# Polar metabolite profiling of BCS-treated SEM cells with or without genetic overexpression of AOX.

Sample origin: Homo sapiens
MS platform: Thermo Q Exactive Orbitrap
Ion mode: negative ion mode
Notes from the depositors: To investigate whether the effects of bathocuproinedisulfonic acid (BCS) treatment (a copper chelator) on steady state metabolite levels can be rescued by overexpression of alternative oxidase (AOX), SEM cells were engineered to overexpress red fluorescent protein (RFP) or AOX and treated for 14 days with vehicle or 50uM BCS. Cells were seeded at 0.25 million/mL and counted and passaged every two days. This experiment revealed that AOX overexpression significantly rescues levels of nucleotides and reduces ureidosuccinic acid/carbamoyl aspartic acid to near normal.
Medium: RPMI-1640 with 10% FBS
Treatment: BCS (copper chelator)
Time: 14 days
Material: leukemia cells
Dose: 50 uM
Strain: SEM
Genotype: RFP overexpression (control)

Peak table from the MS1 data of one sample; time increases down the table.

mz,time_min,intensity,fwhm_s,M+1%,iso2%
321.985,7.26,2.8e5,4,-,-
426.069,7.26,2.6e5,3,-,-
245.015,7.26,2.4e5,4,-,-
243.032,7.26,2.1e5,9,-,-
425.003,7.26,1.6e5,11,-,-
131.024,7.26,1.6e5,12,-,-
217.016,7.26,1.5e5,13,-,-
416.947,7.26,1.5e5,3,-,-
126.020,7.26,8.9e4,12,-,-
277.975,7.26,8.6e4,4,-,-
411.048,7.26,7.8e4,15,-,-
154.981,7.26,7.5e4,13,-,-
149.045,7.26,7.1e4,15,-,-
86.025,7.26,7.0e4,7,-,-
407.996,7.26,6.9e4,6,-,-
304.067,7.26,6.6e4,6,-,-
169.098,7.26,6.5e4,9,-,-
245.039,7.28,2.9e5,12,21,-
278.013,7.28,1.4e5,10,-,-
343.029,7.28,1.1e5,12,-,-
405.028,7.29,4.3e5,7,18,-
71.014,7.29,2.9e5,6,-,-
228.996,7.29,2.2e5,7,4,-
319.987,7.29,2.1e5,9,-,-
367.006,7.29,2.1e5,9,-,-
381.990,7.29,1.8e5,23,-,-
164.989,7.29,1.7e5,27,-,-
244.024,7.29,1.1e5,6,-,-
197.978,7.29,1.1e5,7,-,-
172.958,7.29,1.1e5,7,-,-
144.111,7.29,8.4e4,12,-,-
209.003,7.29,8.1e4,7,-,-
146.025,7.29,7.3e4,7,-,-
118.041,7.29,7.1e4,35,-,-
173.026,7.29,6.6e4,6,-,-
421.002,7.29,6.3e4,6,-,-
269.249,7.29,6.3e4,7,-,-
106.996,7.31,1.7e5,12,-,-
158.127,7.31,1.2e5,10,-,-
335.043,7.31,1.1e5,10,-,-
